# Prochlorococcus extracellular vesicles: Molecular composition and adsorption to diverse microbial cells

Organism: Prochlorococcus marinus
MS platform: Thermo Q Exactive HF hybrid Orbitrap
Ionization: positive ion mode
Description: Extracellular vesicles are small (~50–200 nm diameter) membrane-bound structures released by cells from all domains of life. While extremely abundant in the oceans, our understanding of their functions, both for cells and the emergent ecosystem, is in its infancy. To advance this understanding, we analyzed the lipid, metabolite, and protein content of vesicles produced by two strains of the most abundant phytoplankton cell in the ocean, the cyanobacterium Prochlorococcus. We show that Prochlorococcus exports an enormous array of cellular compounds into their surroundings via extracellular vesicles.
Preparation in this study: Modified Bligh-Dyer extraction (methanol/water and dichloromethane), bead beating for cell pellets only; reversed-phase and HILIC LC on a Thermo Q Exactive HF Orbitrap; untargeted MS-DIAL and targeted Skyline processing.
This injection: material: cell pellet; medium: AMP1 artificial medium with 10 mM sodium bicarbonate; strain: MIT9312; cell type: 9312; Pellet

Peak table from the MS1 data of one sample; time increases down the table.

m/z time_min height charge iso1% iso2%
157.097 20.49 8.2e4 - - -
157.108 20.49 8.0e4 - - -
138.055 20.49 7.6e4 - - -
156.113 20.49 7.3e4 - - -
154.061 20.49 7.2e4 - - -
159.113 20.49 7.0e4 - - -
87.092 20.51 3.1e5 - - -
114.103 20.51 2.3e5 - - -
130.098 20.51 1.9e5 - - -
127.062 20.51 1.8e5 - - -
195.088 20.51 1.0e5 - - -
184.108 20.51 9.3e4 - - -
169.108 20.51 8.6e4 - - -
132.077 20.51 7.8e4 - - -
197.103 20.51 7.0e4 - - -
172.108 20.51 6.3e4 - - -
169.097 20.51 6.1e4 - - -
113.108 20.51 5.5e4 - - -
239.149 20.51 5.4e4 - - -
239.965 20.52 7.2e4 - - -
218.984 20.52 6.1e4 - - -
86.072 20.55 4.0e5 - - -
165.064 20.58 1.7e5 - - -
203.007 20.60 3.8e5 - - -
87.092 20.65 2.8e5 - - -
144.113 20.65 7.1e4 - - -
126.078 20.74 8.8e4 - - -
394.353 20.76 7.5e4 - - -
128.118 20.79 1.3e5 - - -
242.999 20.87 9.8e4 - - -
137.980 20.88 1.0e5 - - -
236.953 20.96 2.6e5 - - -
235.963 20.96 8.0e4 - - -
238.951 20.98 1.1e5 - - -
303.960 20.98 1.0e5 - - -
319.937 20.98 7.1e4 - - -
136.946 20.99 7.7e4 - - -
260.909 20.99 6.4e4 - - -
96.056 21.02 2.3e5 - - -
231.116 21.02 1.8e5 - - -
112.062 21.02 7.7e4 - - -
281.945 21.02 5.7e4 - - -
99.075 21.06 2.2e5 - - -
104.090 21.07 7.7e4 - - -
202.918 21.09 2.1e5 - - -
223.955 21.10 9.4e4 - - -
216.085 21.10 6.5e4 - - -
234.929 21.10 5.9e4 - - -
219.989 21.15 6.0e5 1 25 29
304.922 21.15 9.0e4 - - -
303.926 21.17 9.0e4 - - -
384.872 21.17 8.1e4 - - -
204.916 21.18 6.0e4 - - -
300.903 21.20 1.4e5 - - -
366.874 21.21 1.0e5 - - -
242.910 21.26 1.6e5 - - -
222.921 21.31 8.7e4 - - -
194.085 21.35 8.7e4 - - -
391.284 21.40 1.8e5 - - -
157.028 21.40 1.2e5 - - -
167.013 21.42 2.7e5 - - -
208.039 21.42 2.1e5 - - -
122.547 21.42 2.0e5 - - -
236.077 21.42 1.9e5 - - -
498.818 21.42 7.5e4 - - -
228.196 21.42 7.1e4 - - -
228.069 21.42 6.8e4 - - -
172.072 21.42 5.9e4 - - -
480.819 21.42 5.6e4 - - -
117.070 21.42 5.4e4 - - -
195.032 21.43 5.4e4 - - -
97.992 21.45 3.6e5 - - -
213.099 21.45 1.6e5 - - -
432.846 21.45 8.0e4 - - -
127.039 21.46 6.3e4 - - -
143.011 21.48 9.8e4 - - -
156.138 21.50 1.1e5 - - -
234.077 21.54 5.5e5 1 7 -
250.051 21.54 1.7e5 - - -
165.071 21.59 3.8e5 - - -
102.075 21.59 7.1e4 - - -
115.059 21.60 5.6e4 - - -
352.896 21.62 1.0e5 - - -
178.098 21.62 8.1e4 - - -
500.841 21.62 5.8e4 - - -
105.066 21.64 1.4e5 - - -
141.085 21.64 9.2e4 - - -
392.855 21.64 7.0e4 - - -
126.055 21.65 6.3e4 - - -
219.956 21.68 9.3e4 - - -
326.884 21.68 7.1e4 - - -
260.912 21.70 1.7e5 - - -
129.066 21.70 1.6e5 - - -
285.961 21.70 1.2e5 - - -
244.935 21.72 2.1e5 - - -
128.118 21.72 1.5e5 - - -
289.958 21.72 9.1e4 - - -
244.902 21.72 8.4e4 - - -
148.087 21.73 1.7e5 - - -
369.898 21.73 7.0e4 - - -
87.067 21.73 6.1e4 - - -
220.953 21.76 9.8e4 - - -
434.869 21.76 7.9e4 - - -
235.967 21.76 6.6e4 - - -
261.946 21.78 1.5e5 - - -
98.080 21.78 9.1e4 - - -
288.924 21.78 8.6e4 - - -
172.061 21.78 5.9e4 - - -
115.095 21.79 6.1e4 - - -
245.935 21.81 5.5e4 - - -
284.927 21.82 5.9e5 - - -
370.894 21.82 8.1e4 - - -
450.845 21.84 6.1e4 - - -
141.077 21.86 1.1e5 - - -
153.066 21.87 6.9e4 - - -
112.076 21.89 7.8e4 - - -
91.051 21.90 8.8e4 - - -
112.062 21.90 6.1e4 - - -
179.093 21.92 1.7e5 - - -
115.051 21.92 1.2e5 - - -
97.040 21.93 1.4e5 - - -
215.093 21.93 1.3e5 - - -
150.066 21.93 8.1e4 - - -
142.061 21.95 5.0e5 - - -
319.937 21.95 5.5e4 - - -
218.955 21.97 3.5e5 - - -
302.925 21.97 2.2e5 - - -
149.082 21.98 3.2e5 - - -
129.077 21.98 2.1e5 - - -
191.093 22.01 7.6e4 - - -
123.067 22.03 4.0e5 - - -
368.897 22.03 1.7e5 - - -
137.071 22.03 1.1e5 - - -
180.159 22.03 7.0e4 - - -
408.890 22.03 6.4e4 - - -
286.924 22.04 1.7e5 - - -
246.932 22.04 6.3e4 - - -
111.092 22.06 6.3e5 - - -
87.056 22.06 6.2e5 - - -
126.103 22.06 3.6e5 - - -
144.077 22.06 3.0e5 - - -
128.118 22.06 2.6e5 - - -
89.071 22.06 2.2e5 - - -
135.067 22.06 1.3e5 - - -
180.061 22.06 9.9e4 - - -
124.051 22.08 8.8e4 - - -
350.899 22.09 3.8e5 - - -
285.928 22.09 1.6e5 - - -
540.833 22.09 6.1e4 - - -
632.785 22.11 8.9e4 - - -
196.017 22.11 8.1e4 - - -
164.093 22.11 7.9e4 - - -
176.093 22.12 5.0e5 - - -
416.871 22.14 2.8e5 1 32 33
131.118 22.14 2.3e5 - - -
482.842 22.14 1.5e5 1 35 37
130.061 22.14 1.4e5 - - -
154.990 22.14 1.3e5 - - -
351.900 22.14 1.0e5 - - -
634.781 22.14 6.3e4 - - -
728.744 22.14 6.1e4 - - -
456.863 22.14 6.0e4 - - -
564.791 22.14 5.8e4 - - -
102.067 22.15 3.8e5 - - -
548.815 22.15 1.0e5 1 42 37
588.806 22.15 9.0e4 - - -
670.754 22.15 7.3e4 - - -
522.835 22.15 6.9e4 - - -
604.783 22.15 6.3e4 - - -
458.827 22.15 6.2e4 - - -
672.778 22.15 6.2e4 - - -
99.069 22.15 6.1e4 - - -
712.769 22.15 5.6e4 - - -
87.092 22.17 2.9e5 - - -
149.023 22.17 2.3e5 - - -
654.780 22.17 1.4e5 - - -
114.103 22.17 1.3e5 - - -
146.092 22.17 1.0e5 - - -
304.175 22.17 8.6e4 - - -
100.040 22.17 7.3e4 - - -
113.060 22.17 6.9e4 - - -
120.056 22.19 9.6e4 - - -
760.740 22.19 6.7e4 - - -
111.056 22.20 5.1e5 - - -
171.149 22.20 3.5e5 - - -
153.077 22.20 2.1e5 - - -
656.777 22.20 7.6e4 - - -
189.113 22.20 5.7e4 - - -
866.707 22.20 5.6e4 - - -
108.056 22.22 1.9e5 - - -
134.071 22.22 1.7e5 - - -
123.075 22.22 1.1e5 - - -
101.035 22.22 1.0e5 - - -
614.795 22.22 9.1e4 - - -
177.114 22.22 8.2e4 - - -
174.947 22.22 6.6e4 - - -
96.958 22.22 6.5e4 - - -
137.082 22.23 5.6e5 - - -
137.984 22.23 5.3e5 - - -
128.082 22.23 3.4e5 - - -
136.950 22.23 3.4e5 - - -
163.133 22.23 2.6e5 - - -
150.001 22.23 1.4e5 - - -
146.926 22.23 7.3e4 - - -
125.090 22.23 6.8e4 - - -
250.051 22.23 6.6e4 - - -
667.775 22.23 5.8e4 - - -
151.098 22.25 2.3e5 - - -
156.077 22.25 1.9e5 - - -
162.929 22.25 1.4e5 - - -
142.948 22.25 1.0e5 - - -
215.973 22.25 1.0e5 - - -
537.166 22.25 6.2e4 - - -
183.975 22.25 5.7e4 - - -
203.956 22.26 5.6e5 - - -
138.066 22.26 3.5e5 - - -
179.010 22.26 2.5e5 - - -
166.097 22.26 2.3e5 - - -
177.976 22.26 2.3e5 - - -
243.948 22.26 2.0e5 - - -
182.140 22.26 1.9e5 - - -
164.930 22.26 1.7e5 - - -
191.028 22.26 1.0e5 - - -
182.092 22.26 1.0e5 - - -
194.104 22.26 8.8e4 - - -
139.061 22.26 8.6e4 - - -
165.077 22.26 8.0e4 - - -
201.991 22.26 7.5e4 - - -
266.897 22.26 7.2e4 - - -
230.916 22.26 7.2e4 - - -
174.076 22.26 6.5e4 - - -
153.102 22.26 6.4e4 - - -
93.022 22.26 6.2e4 - - -
107.061 22.26 5.6e4 - - -
148.967 22.28 2.5e5 - - -
163.098 22.28 2.2e5 - - -
84.056 22.28 2.1e5 - - -
126.078 22.28 1.0e5 - - -
231.950 22.28 9.4e4 - - -
188.960 22.28 9.0e4 - - -
132.003 22.28 7.2e4 - - -
100.051 22.29 5.2e5 - - -
96.045 22.29 2.6e5 - - -
184.920 22.29 1.9e5 - - -
103.051 22.29 1.2e5 - - -
155.093 22.29 1.2e5 - - -
334.874 22.29 1.1e5 - - -
111.075 22.29 9.8e4 - - -
102.055 22.29 8.5e4 - - -
256.929 22.29 8.4e4 - - -
268.902 22.29 6.9e4 - - -
308.886 22.31 6.4e5 - - -
266.929 22.31 5.5e5 1 14 21
530.814 22.31 5.4e5 - - -
227.970 22.31 5.1e5 - - -
125.082 22.31 4.6e5 - - -
214.939 22.31 4.3e5 - - -
242.914 22.31 3.3e5 - - -
290.884 22.31 2.6e5 - - -
175.098 22.31 1.5e5 - - -
114.055 22.31 1.2e5 - - -
400.889 22.31 1.1e5 - - -
294.924 22.31 1.0e5 - - -
360.877 22.32 3.4e5 - - -
250.892 22.32 2.8e5 - - -
546.794 22.32 2.3e5 - - -
440.829 22.32 1.6e5 - - -
356.856 22.32 1.6e5 - - -
506.835 22.32 1.4e5 - - -
386.875 22.32 8.4e4 - - -
268.893 22.34 6.4e5 - - -
374.857 22.34 4.3e5 - - -
139.087 22.34 1.9e5 - - -
425.853 22.34 7.5e4 - - -
152.082 22.35 3.1e5 - - -
652.758 22.35 2.3e5 - - -
531.817 22.35 2.1e5 - - -
348.878 22.35 1.9e5 - - -
186.912 22.35 1.6e5 - - -
374.891 22.35 1.6e5 - - -
586.786 22.35 1.5e5 - - -
396.849 22.35 1.5e5 - - -
414.850 22.37 3.8e5 - - -
359.881 22.37 3.7e5 - - -
480.822 22.37 2.4e5 - - -
102.034 22.37 1.6e5 - - -
173.078 22.37 1.5e5 - - -
478.858 22.37 1.4e5 - - -
373.894 22.37 9.2e4 - - -
228.940 22.37 8.2e4 - - -
254.932 22.38 6.3e5 - - -
438.865 22.38 3.7e5 - - -
226.904 22.38 2.8e5 - - -
212.033 22.38 1.9e5 - - -
186.076 22.38 9.3e4 - - -
87.092 22.40 6.3e5 - - -
360.896 22.40 3.2e5 - - -
154.097 22.40 3.1e5 - - -
100.087 22.40 2.2e5 - - -
292.876 22.41 3.5e5 - - -
332.869 22.41 3.4e5 - - -
253.924 22.41 1.3e5 - - -
164.082 22.41 8.8e4 - - -
544.829 22.43 4.6e5 - - -
782.738 22.43 3.2e5 - - -
532.813 22.43 2.1e5 - - -
334.898 22.43 2.0e5 - - -
129.333 22.44 3.4e5 - - -
283.911 22.44 6.8e4 - - -
128.576 22.46 3.9e5 - - -
398.841 22.46 2.3e5 - - -
744.760 22.46 2.0e5 - - -
772.284 22.46 1.0e5 - - -
781.805 22.47 2.2e5 - - -
610.803 22.49 3.1e5 - - -
762.834 22.50 1.2e5 - - -
579.865 22.50 1.2e5 - - -
832.813 22.52 2.9e5 - - -
647.781 22.52 2.6e5 - - -
454.842 22.52 2.2e5 - - -
129.332 22.53 3.9e5 - - -
874.804 22.53 3.0e5 - - -
792.793 22.53 2.6e5 - - -
292.920 22.53 2.5e5 - - -
878.248 22.53 1.0e5 - - -
744.797 22.55 1.2e5 - - -
94.546 22.55 1.1e5 - - -
242.284 22.55 8.7e4 - - -
280.923 22.56 6.4e5 - - -
359.922 22.56 6.0e5 - - -
196.941 22.56 5.2e5 - - -
189.025 22.56 2.5e5 - - -
140.068 22.56 2.5e5 - - -
871.707 22.56 1.3e5 - - -
303.900 22.56 9.9e4 - - -
748.331 22.58 3.1e5 - - -
292.876 22.58 2.8e5 - - -
834.786 22.58 2.6e5 - - -
319.894 22.58 1.0e5 - - -
225.207 22.58 9.1e4 - - -
466.887 22.59 6.4e5 - - -
863.815 22.59 5.7e5 - - -
772.285 22.59 3.3e5 - - -
845.276 22.59 3.1e5 - - -
682.798 22.59 2.9e5 - - -
572.807 22.59 2.7e5 - - -
132.003 22.59 2.5e5 - - -
339.898 22.59 9.2e4 - - -
102.975 22.61 4.7e5 - - -
879.720 22.61 4.5e5 - - -
210.943 22.61 4.2e5 - - -
717.331 22.61 4.0e5 - - -
708.311 22.61 2.8e5 - - -
612.838 22.61 2.7e5 - - -
571.811 22.61 2.6e5 - - -
337.945 22.61 1.3e5 - - -
686.331 22.61 1.2e5 - - -
889.240 22.61 1.2e5 - - -
541.819 22.62 5.4e5 - - -
209.942 22.62 4.5e5 - - -
594.870 22.62 3.9e5 - - -
234.077 22.62 3.5e5 - - -
712.259 22.62 3.4e5 2 86 -
719.304 22.62 1.4e5 - - -
131.118 22.62 1.1e5 - - -
142.967 22.64 6.3e5 - - -
643.838 22.64 5.4e5 - - -
781.303 22.64 3.5e5 - - -
603.819 22.64 3.4e5 - - -
728.322 22.64 3.3e5 - - -
754.249 22.64 2.9e5 - - -
784.782 22.64 2.5e5 - - -
812.304 22.65 5.9e5 - - -
750.304 22.65 3.4e5 - - -
94.066 22.65 1.4e5 - - -
868.798 22.65 1.3e5 - - -
741.285 22.65 1.3e5 - - -
710.285 22.65 1.1e5 - - -
170.983 22.67 5.3e5 - - -
444.905 22.67 3.4e5 - - -
460.859 22.67 2.8e5 - - -
213.939 22.67 2.8e5 - - -
792.795 22.67 1.3e5 - - -
699.294 22.67 1.2e5 - - -
171.149 22.67 1.1e5 - - -
823.295 22.68 5.2e5 - - -
532.833 22.68 4.0e5 - - -
623.829 22.68 3.6e5 - - -
598.816 22.68 3.6e5 - - -
660.817 22.68 3.0e5 - - -
722.780 22.68 3.0e5 - - -
700.799 22.68 2.9e5 - - -
847.250 22.68 2.5e5 - - -
86.072 22.68 1.5e5 - - -
429.867 22.68 1.1e5 - - -
426.906 22.68 9.9e4 - - -
805.761 22.70 6.4e5 - - -
656.834 22.70 6.4e5 - - -
660.783 22.70 6.2e5 - - -
382.890 22.70 5.6e5 - - -
